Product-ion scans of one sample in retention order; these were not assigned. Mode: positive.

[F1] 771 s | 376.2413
(125.0750 5), (208.1453 5), (209.1305 42), (210.1281 7), (218.1325 11)
(241.1358 5), (269.1650 8), (275.1749 14), (276.1832 4), (292.2031 74)
(293.1858 79), (294.1901 13), (302.1824 100), (303.1911 22), (304.1733 6)
(358.2441 26), (358.3030 6), (359.2401 7)

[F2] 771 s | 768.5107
(359.1834 5), (360.1776 3), (376.2575 100), (377.2613 24), (377.3444 4)
(393.2863 62), (394.2790 18), (541.3968 3)

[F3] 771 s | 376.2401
(57.0697 5), (208.1430 11), (209.1294 37), (210.1266 14), (218.1309 11)
(231.1046 6), (269.1559 8), (274.1887 6), (275.1711 11), (276.1844 5)
(292.1996 82), (293.1878 90), (294.1870 12), (302.1870 100), (303.1912 18)
(358.2495 16), (359.2601 5)

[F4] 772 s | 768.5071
(187.0609 3), (359.1884 7), (376.2572 100), (377.2636 20), (377.3612 5)
(378.2628 3), (393.2826 62), (394.2842 14), (395.2827 5)

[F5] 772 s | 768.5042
(334.3070 4), (376.2563 100), (377.2620 18), (393.2862 60), (394.2847 21)
(395.2844 5)

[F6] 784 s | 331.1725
(69.0703 34), (97.0997 12), (109.1001 12), (173.1094 10), (187.0382 15)
(189.0545 100), (190.0583 17), (201.0563 50), (203.0725 51), (204.0691 13)
(207.0647 74), (208.0703 11), (215.0656 23), (216.1060 10), (217.0840 20)
(217.1230 11), (219.0645 15), (221.0793 38), (229.0860 60), (231.1353 29)
(243.0981 19), (245.1161 13), (247.0936 21), (249.1068 11), (257.1157 29)
(271.1349 13), (313.1778 79), (314.1867 19)

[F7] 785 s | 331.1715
(69.0702 29), (71.0843 7), (95.0818 11), (111.1171 6), (163.0421 7)
(187.0370 9), (189.0541 100), (190.0595 15), (201.0526 42), (202.0534 7)
(203.0714 58), (207.0650 46), (208.0722 11), (215.0681 22), (217.0858 13)
(219.0652 9), (221.0803 22), (229.0840 60), (230.0855 9), (231.0985 8)
(231.1366 10), (233.0838 10), (243.1015 15), (247.0956 25), (257.1178 19)
(271.1312 11), (313.1794 72), (314.1860 20)

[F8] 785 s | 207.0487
(77.0391 5), (79.0524 15), (81.0697 5), (83.0136 6), (91.0525 6)
(93.0696 15), (103.0536 13), (105.0681 65), (106.0710 11), (115.0560 13)
(133.0636 68), (134.0971 6), (143.0484 15), (161.0593 55), (162.0590 11)
(174.0467 8), (189.0542 100), (190.0569 13)

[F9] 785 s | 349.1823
(69.0688 14), (189.0538 100), (190.0575 6), (201.0549 17), (202.0568 5)
(203.0696 17), (207.0654 86), (208.0679 10), (215.0702 11), (217.0877 5)
(219.0649 14), (220.0694 4), (221.0815 15), (229.0833 17), (231.1010 10)
(231.1322 8), (233.0780 4), (235.0945 4), (237.0762 4), (243.1028 7)
(247.0964 7), (249.1168 5), (257.1136 12), (271.1360 7), (313.1783 24)
(314.1852 7), (331.1890 11), (332.1887 5)

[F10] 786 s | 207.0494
(67.0192 3), (77.0371 8), (79.0535 14), (91.0538 5), (93.0701 10)
(103.0531 11), (105.0373 5), (105.0693 77), (106.0738 8), (115.0542 19)
(116.0748 3), (121.0621 4), (133.0667 40), (134.0717 5), (143.0477 13)
(144.0555 4), (147.0707 4), (161.0594 64), (162.0556 3), (174.0327 5)
(189.0536 100), (189.1326 3), (190.0567 14)

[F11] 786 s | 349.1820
(69.0695 11), (83.0855 5), (111.1173 4), (163.0683 4), (187.0439 5)
(189.0543 100), (190.0555 12), (201.0540 20), (203.0690 19), (207.0644 89)
(208.0697 11), (215.0693 8), (217.0929 5), (219.0652 30), (221.0813 19)
(229.0875 18), (231.1019 12), (231.1337 12), (233.0815 5), (237.0708 4)
(243.0993 8), (247.0940 8), (249.1110 7), (257.1177 13), (271.1374 7)
(313.1779 29), (314.1964 6), (331.1940 11)

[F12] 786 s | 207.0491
(77.0374 10), (79.0526 16), (91.0537 7), (93.0699 13), (103.0503 8)
(105.0698 63), (106.0753 4), (115.0535 17), (116.0599 5), (133.0649 45)
(134.0670 10), (134.1098 3), (143.0505 17), (152.0468 2), (161.0591 59)
(162.0608 4), (174.0278 5), (187.0343 3), (189.0549 100), (190.0613 7)
(191.0615 3)

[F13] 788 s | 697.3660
(109.1004 3), (111.1155 6), (189.0565 7), (201.0499 2), (207.0652 100)
(208.0682 12), (219.0647 12), (221.0788 11), (228.1217 3), (233.0714 3)
(235.0909 4), (237.0730 4), (247.0968 8), (249.1048 8), (250.1570 3)
(261.1089 2), (275.1289 9), (289.1471 2), (297.2213 2), (313.1705 9)
(313.2463 3), (329.1750 5), (331.1886 82), (332.1930 25), (349.2022 24)
(350.2014 4)

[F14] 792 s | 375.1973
(67.0524 11), (83.0483 57), (93.0698 6), (95.0489 100), (95.0862 9)
(113.0938 12), (134.1625 6), (173.1326 12), (175.1109 7), (175.1469 13)
(177.1177 6), (185.1530 6), (191.1426 15), (201.1275 45), (202.1265 15)
(209.1266 7), (213.1261 6), (215.1050 6), (219.1505 8), (221.1701 7)
(269.1863 7), (279.1642 7), (285.1911 8), (292.2007 7), (297.1841 7)
(302.2246 8), (315.1931 32), (316.2095 10)

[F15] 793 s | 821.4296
(113.0952 21), (175.1452 7), (201.1255 13), (203.1406 5), (205.1598 5)
(231.1325 4), (237.1465 5), (247.1369 6), (255.1588 6), (269.1879 5)
(279.1582 5), (297.1688 49), (298.1774 9), (309.1616 20), (310.1707 7)
(315.1876 26), (316.1975 8), (323.1739 5), (333.2029 25), (334.2054 6)
(334.2579 5), (357.2021 17), (358.2101 8), (375.2144 100), (376.2167 24)
(393.2255 39), (394.2368 11), (411.2518 5)

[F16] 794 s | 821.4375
(113.0944 19), (113.1237 5), (175.1501 15), (201.1269 14), (203.1426 5)
(205.1533 11), (237.1405 4), (251.1619 4), (251.2043 4), (255.1557 5)
(287.1970 4), (297.1748 62), (298.1784 10), (309.1687 19), (310.1593 8)
(315.1933 28), (316.1948 10), (323.1847 7), (324.2027 4), (333.2027 20)
(357.1993 14), (358.2251 4), (375.2159 100), (376.2196 29), (393.2248 63)
(394.2345 11), (411.2253 9), (412.2542 4)

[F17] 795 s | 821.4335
(113.0963 22), (175.1506 13), (201.1476 6), (203.1403 11), (205.1614 13)
(221.1525 7), (237.1490 8), (251.1609 8), (255.1554 9), (281.1692 6)
(297.1693 48), (298.1776 8), (299.1830 7), (305.1952 6), (309.1664 27)
(310.1748 6), (315.1885 37), (316.2044 9), (323.1860 13), (333.2032 37)
(334.2086 14), (357.2069 22), (375.2151 100), (376.2197 24), (393.2244 51)
(393.3156 6), (394.2230 12), (411.2426 15)

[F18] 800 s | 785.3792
(85.0632 7), (317.1723 7), (463.2980 5), (501.2034 7), (515.2130 5)
(519.2499 7), (520.2264 6), (537.2602 7), (597.2922 6), (629.3557 9)
(629.4120 9), (647.3517 7), (648.3619 6), (649.3384 5), (665.3654 13)
(675.3120 5), (689.3578 6), (690.4601 7), (707.3674 40), (708.3810 16)
(725.3838 100), (726.3871 53), (727.3793 22), (727.4437 13), (727.5535 10)

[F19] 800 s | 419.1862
(81.0689 67), (95.0868 15), (109.0990 11), (187.0779 11), (205.0850 65)
(217.0827 20), (219.0990 80), (220.1031 18), (225.0893 13), (225.1278 14)
(229.0849 22), (231.1015 19), (243.1032 24), (257.1237 18), (263.1419 12)
(265.1507 14), (281.1531 100), (282.1554 21), (299.1728 18), (309.1474 46)
(310.1537 16), (313.1674 22), (327.1538 40), (328.1574 12), (341.1755 20)
(345.1697 18), (369.1695 29), (387.1772 14)

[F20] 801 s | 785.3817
(95.0907 4), (100.0976 4), (317.1733 4), (391.1118 4), (501.2748 4)
(519.2505 5), (520.2328 4), (521.2346 4), (535.2704 5), (595.2908 6)
(596.3793 3), (611.3234 5), (622.3729 4), (629.3514 7), (630.3606 5)
(647.3580 12), (648.3517 5), (665.3579 7), (665.4399 4), (666.3602 3)
(689.3529 5), (707.3784 27), (708.3718 11), (709.3712 6), (725.3860 100)
(725.6024 6), (726.3903 46), (727.4143 12)

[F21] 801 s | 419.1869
(79.0524 11), (81.0692 63), (95.0843 16), (171.0807 10), (187.0708 16)
(191.0692 12), (205.0843 51), (206.0899 14), (215.0681 12), (217.0885 13)
(219.1001 100), (220.1014 11), (225.0920 17), (225.1203 13), (229.0815 25)
(243.1035 24), (253.1564 15), (257.1146 13), (281.1527 75), (282.1555 18)
(299.1646 15), (309.1440 72), (313.1826 11), (327.1550 52), (341.1769 32)
(345.1704 17), (369.1672 18), (387.1779 28)

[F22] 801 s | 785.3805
(113.0952 4), (389.1090 4), (501.2251 5), (519.2233 9), (520.2962 2)
(521.2322 4), (537.2429 4), (579.2601 4), (581.2785 3), (585.3421 3)
(595.2862 4), (621.3617 3), (629.3362 8), (630.3497 3), (647.3572 15)
(648.3763 4), (649.3417 3), (665.3574 8), (666.3374 4), (689.3423 5)
(697.3600 3), (707.3745 32), (708.3747 12), (709.3738 4), (725.3879 100)
(726.3941 47), (727.3760 8), (728.4014 2)

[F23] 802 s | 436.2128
(81.0696 61), (187.0734 11), (205.0860 53), (206.0892 13), (219.1008 100)
(220.1057 12), (225.0900 17), (229.0886 12), (231.0992 14), (233.1277 15)
(243.0994 15), (257.1150 21), (281.1536 78), (282.1541 24), (299.1569 41)
(300.1711 14), (309.1457 28), (313.1834 37), (314.1750 15), (327.1566 47)
(328.1740 13), (341.1722 42), (345.1622 33), (359.1799 36), (360.2008 10)
(369.1699 58), (370.1737 16), (387.1765 44)

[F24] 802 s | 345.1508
(69.0317 7), (163.0594 6), (189.0528 9), (201.0606 8), (203.0675 8)
(207.0630 10), (211.1218 7), (221.0851 5), (225.1014 5), (229.0992 7)
(240.0955 10), (241.0844 100), (241.1924 7), (242.0832 11), (243.1037 9)
(255.1122 6), (259.0956 41), (260.1043 9), (262.1260 6), (263.1648 8)
(265.1545 7), (267.1071 10), (271.1258 7), (281.1506 7), (283.1696 5)
(309.1554 14), (310.1465 6), (327.1590 28)

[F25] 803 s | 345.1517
(69.0277 5), (79.0568 7), (125.0939 4), (187.0396 5), (189.0605 7)
(207.0564 6), (211.0806 5), (215.0763 4), (215.1061 5), (225.1097 4)
(231.1092 5), (239.0880 4), (241.0840 100), (242.0876 17), (243.1019 8)
(251.1128 6), (251.1682 5), (253.0868 5), (259.0985 15), (265.1630 7)
(266.1129 4), (281.1753 4), (282.1612 5), (283.1674 7), (309.1485 15)
(310.1717 4), (327.1609 14), (343.1613 5)

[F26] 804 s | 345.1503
(189.0516 14), (203.0703 5), (207.0653 8), (215.0687 5), (215.1030 5)
(225.1026 5), (227.1062 6), (228.0762 7), (229.1449 5), (237.1838 9)
(239.1212 7), (241.0850 100), (242.0920 20), (243.0929 9), (246.1046 8)
(254.1702 5), (259.0927 38), (260.0977 11), (267.1455 5), (281.1312 7)
(283.1594 7), (309.1515 22), (327.1543 21)

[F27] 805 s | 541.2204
(145.0290 5), (163.0381 100), (164.0417 6), (217.0879 7), (219.1088 8)
(231.1270 5), (301.1777 20), (301.2568 5), (302.1761 5), (319.1861 14)
(320.1985 7), (481.2750 5)

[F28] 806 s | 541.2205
(95.0875 4), (163.0375 100), (164.0571 6), (181.0503 10), (204.0617 4)
(217.0829 5), (219.1020 10), (231.1002 14), (245.1040 7), (301.1800 30)
(302.1779 10), (319.1849 27), (320.1878 5)

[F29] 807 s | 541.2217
(89.0394 2), (109.1033 2), (145.0395 2), (146.0206 2), (163.0388 100)
(164.0410 11), (181.0537 3), (201.1791 2), (203.0579 4), (205.0777 3)
(213.0936 3), (217.0926 6), (219.1005 10), (220.1077 3), (231.0956 7)
(245.1118 5), (301.1771 23), (302.1764 6), (319.1895 29), (320.1855 7)
(481.2216 4)

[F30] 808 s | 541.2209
(109.1039 2), (117.0357 3), (163.0382 100), (164.0432 12), (165.0377 3)
(181.0522 6), (191.0793 2), (193.0813 3), (205.0821 3), (213.0858 4)
(217.0826 9), (217.1703 3), (219.0995 16), (231.1045 9), (243.2371 3)
(245.1463 4), (283.1743 3), (284.1689 3), (301.1816 22), (302.1815 7)
(302.2233 3), (309.2272 3), (319.1862 29), (320.1975 8), (481.2143 6)
(481.2755 2), (482.2082 4)

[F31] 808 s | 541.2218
(109.1007 2), (124.0538 2), (135.0468 4), (163.0379 100), (164.0405 10)
(165.0504 2), (179.0688 3), (181.0479 6), (204.0645 2), (205.0837 3)
(213.0969 3), (217.0956 6), (219.0985 12), (220.1072 3), (231.0983 5)
(245.1062 2), (250.9204 2), (283.1732 5), (301.1799 24), (302.1867 3)
(319.1879 29), (320.2008 3), (481.2264 5)

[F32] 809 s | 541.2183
(95.0844 2), (145.0328 2), (163.0386 100), (164.0459 5), (165.0438 2)
(175.0721 2), (179.0718 4), (181.0543 4), (191.0741 4), (193.0782 2)
(203.0712 2), (205.0942 3), (215.0684 3), (217.0814 8), (219.1011 9)
(231.1060 8), (260.1768 3), (299.1658 3), (301.1792 15), (302.1830 6)
(319.1934 24), (320.1919 7), (395.8367 3), (481.2246 5)

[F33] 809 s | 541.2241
(163.0392 100), (164.0465 12), (179.0873 3), (181.0507 5), (203.0699 6)
(205.0852 4), (217.0829 7), (219.1009 9), (231.1013 4), (232.1071 3)
(245.1281 4), (281.1523 3), (301.1777 27), (302.1844 5), (303.1769 3)
(319.1907 20), (320.1927 7), (387.1509 3), (481.2093 5), (481.3034 3)

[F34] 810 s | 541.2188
(145.0261 3), (145.0574 3), (163.0399 100), (164.0437 12), (179.0766 3)
(181.0488 5), (185.1020 3), (203.0744 3), (205.0872 6), (217.0861 5)
(217.1624 3), (218.0830 4), (219.1027 4), (231.1027 7), (299.1714 3)
(301.1763 26), (302.1826 9), (319.1902 20), (320.1952 4), (320.2475 5)
(482.2197 4)

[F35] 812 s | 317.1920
(69.0691 5), (105.0686 10), (107.0500 15), (121.0642 13), (123.1235 5)
(133.0633 16), (133.1152 6), (143.0828 7), (145.1051 7), (146.0704 14)
(147.0777 15), (151.0426 5), (159.0790 10), (161.0963 100), (162.0964 10)
(165.0561 6), (171.0898 7), (173.0629 5), (177.0562 5), (178.0611 7)
(187.0720 50), (188.0850 9), (189.0932 6), (191.0704 11), (205.0851 41)
(206.0928 11), (219.1134 9)

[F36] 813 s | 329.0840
(95.0872 11), (105.0635 18), (199.0657 12), (203.0651 16), (205.0804 15)
(215.0769 15), (229.1140 12), (245.0417 12), (268.0711 77), (269.0747 19)
(285.1743 12), (296.0711 100), (297.0714 18), (314.0726 64), (315.0748 14)

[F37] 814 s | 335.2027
(105.0706 3), (107.0472 5), (133.0632 4), (147.0781 9), (161.0970 49)
(162.0969 4), (177.0537 6), (187.0744 20), (188.0785 3), (189.0916 4)
(191.0694 11), (192.0730 3), (201.0929 4), (204.9709 4), (205.0846 100)
(206.0873 15), (215.1881 3), (219.0956 8), (226.0788 2)

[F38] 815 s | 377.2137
(69.0685 15), (143.0880 17), (145.0993 46), (157.0998 11), (169.1014 16)
(171.0813 10), (171.1138 16), (173.0980 30), (175.0761 28), (183.1165 16)
(185.1316 11), (187.0727 13), (187.1134 11), (189.0916 100), (190.0924 26)
(197.1318 19), (199.1119 14), (201.0880 13), (211.1463 26), (215.1021 21)
(225.1318 30), (239.1424 18), (253.1941 13), (263.1799 12), (281.1920 75)
(282.1974 23), (299.1951 27), (341.2109 16)

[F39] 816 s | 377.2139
(95.0874 11), (143.0840 18), (145.1004 39), (155.0838 16), (169.1026 13)
(171.1177 12), (173.0926 49), (175.0728 20), (183.1186 18), (185.1323 10)
(187.0760 15), (189.0909 100), (197.1353 12), (199.1137 9), (199.1391 12)
(211.1460 21), (213.1283 11), (215.1043 14), (225.1259 21), (225.1547 14)
(239.1467 13), (253.1882 20), (281.1887 81), (282.1912 15), (293.1876 11)
(299.2009 29), (341.2084 24), (359.2181 10)

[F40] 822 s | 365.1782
(107.0848 4), (125.1149 4), (161.1560 6), (219.0639 24), (219.1395 4)
(220.0744 5), (221.0735 6), (231.0612 4), (233.0835 4), (237.0702 10)
(281.1532 4), (299.1560 4), (327.1584 6), (328.1534 6), (329.1733 27)
(347.1835 100), (347.3054 6), (348.1883 19), (349.2075 6)

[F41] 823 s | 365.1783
(109.1134 2), (116.0632 2), (119.0423 3), (121.0667 2), (143.0872 2)
(175.1066 2), (204.1033 2), (219.0645 32), (220.0689 4), (221.0988 5)
(231.0610 6), (237.0887 4), (243.1046 3), (245.1060 3), (270.1083 2)
(281.1539 2), (310.1718 3), (328.1543 2), (329.1754 16), (330.1753 3)
(330.2140 4), (347.1827 100), (348.1871 20), (349.2063 2)

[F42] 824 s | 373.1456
(93.0714 5), (187.0970 3), (193.1112 3), (199.0761 4), (205.0778 3)
(213.1684 3), (215.1040 4), (217.0850 7), (231.0985 6), (243.1006 5)
(244.0898 3), (245.0815 100), (246.0844 23), (247.0871 5), (257.1314 5)
(259.0986 6), (271.1326 3), (295.1277 9), (296.1419 6), (299.1180 4)
(313.1393 26), (314.2060 4), (341.1493 5)

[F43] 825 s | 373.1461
(81.0761 2), (93.0711 4), (105.0681 3), (205.0893 3), (217.0850 3)
(221.0921 3), (227.0678 4), (233.0755 7), (239.0912 2), (243.1037 2)
(245.0787 100), (246.0831 13), (247.0944 3), (257.1180 3), (259.0925 4)
(271.1277 2), (295.1221 3), (313.1414 16), (314.1501 2), (341.1420 2)

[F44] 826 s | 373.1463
(69.0306 2), (93.0683 5), (107.1126 2), (193.0880 3), (199.0757 6)
(205.0831 2), (205.1141 4), (206.0866 2), (217.0842 3), (221.0786 3)
(227.0756 3), (230.0769 2), (231.0647 2), (231.0936 3), (233.0785 5)
(243.1074 4), (245.0817 100), (246.0842 14), (247.0863 5), (253.1174 2)
(259.1010 4), (269.1547 2), (295.1359 3), (299.1239 2), (313.1419 18)
(314.1403 5), (314.1879 2), (341.1391 3)

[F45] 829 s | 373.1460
(69.0362 3), (71.0468 6), (93.0711 3), (171.0788 4), (199.0725 4)
(205.0867 8), (213.1227 3), (216.0896 3), (217.0785 5), (218.0845 3)
(229.0823 3), (233.0836 5), (239.1056 11), (240.1153 3), (243.1056 7)
(245.0811 100), (246.0848 19), (257.1187 7), (259.0994 3), (260.1093 3)
(271.1179 5), (272.1618 3), (293.1898 3), (299.1185 6), (305.1650 3)
(313.1422 19), (314.1475 6), (341.1383 7)

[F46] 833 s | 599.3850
(120.0948 15), (121.1019 24), (135.0766 18), (137.0534 13), (143.1418 13)
(147.1036 14), (165.0922 15), (167.1083 25), (171.1192 22), (173.1304 15)
(183.1183 13), (183.1496 15), (207.1357 27), (221.1508 65), (222.1585 18)
(225.1333 15), (233.1510 14), (235.1493 13), (241.1183 15), (299.1936 19)
(317.2282 13), (340.1577 13), (352.2124 13), (454.3416 13), (507.3366 100)
(508.3486 43), (592.2725 13)

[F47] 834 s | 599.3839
(119.0898 16), (121.1092 17), (143.0882 21), (151.0736 14), (157.1000 16)
(159.1128 13), (163.1095 16), (167.1035 15), (183.1159 16), (203.1470 15)
(208.1302 12), (221.1512 75), (222.1563 16), (233.1580 13), (235.1727 25)
(269.1724 16), (275.1796 13), (281.1895 12), (286.1618 13), (299.1923 13)
(307.1925 12), (329.2151 16), (391.2870 17), (453.3078 12), (506.4397 12)
(507.3419 100), (508.3623 43), (508.4631 13)

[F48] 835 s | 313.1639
(69.0669 19), (109.1130 7), (130.0702 6), (157.0974 7), (158.0716 9)
(159.0788 10), (167.0786 7), (170.0774 20), (171.0875 11), (185.0979 23)
(211.0722 12), (213.1252 8), (215.0690 100), (216.0680 15), (229.0853 96)
(230.0932 14), (231.0920 9), (243.1135 10)

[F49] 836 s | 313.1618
(69.0682 12), (79.9476 4), (143.0846 8), (159.0786 4), (159.1245 4)
(167.0876 8), (169.0632 5), (170.0758 4), (171.0795 8), (172.0804 3)
(185.0928 15), (186.0984 6), (187.0726 4), (203.0791 4), (211.0716 5)
(215.0699 87), (215.8323 4), (216.0710 15), (227.1163 5), (229.0849 100)
(230.0858 21), (231.0959 3), (243.1044 5), (251.1738 4)

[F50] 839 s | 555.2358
(135.0399 4), (145.0332 3), (147.0436 100), (148.0473 13), (150.0764 3)
(163.0394 39), (164.0434 7), (165.0498 3), (205.0815 3), (257.1103 4)
(258.1031 4), (313.1752 5), (349.2364 5), (457.1931 4)

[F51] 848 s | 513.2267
(147.0441 100), (148.0475 12), (221.0825 11), (275.1748 5), (313.1780 13)
(331.1949 13), (331.2720 5), (332.1875 9), (349.0978 9), (349.1715 5)
(399.2135 8), (417.2221 7)

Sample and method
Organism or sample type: Eremophila lehmanniana
Mass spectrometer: micrOTOF-Q II
Setting: southwestern temperate
Material: leaf extract
Phylogenetic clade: h14
Title: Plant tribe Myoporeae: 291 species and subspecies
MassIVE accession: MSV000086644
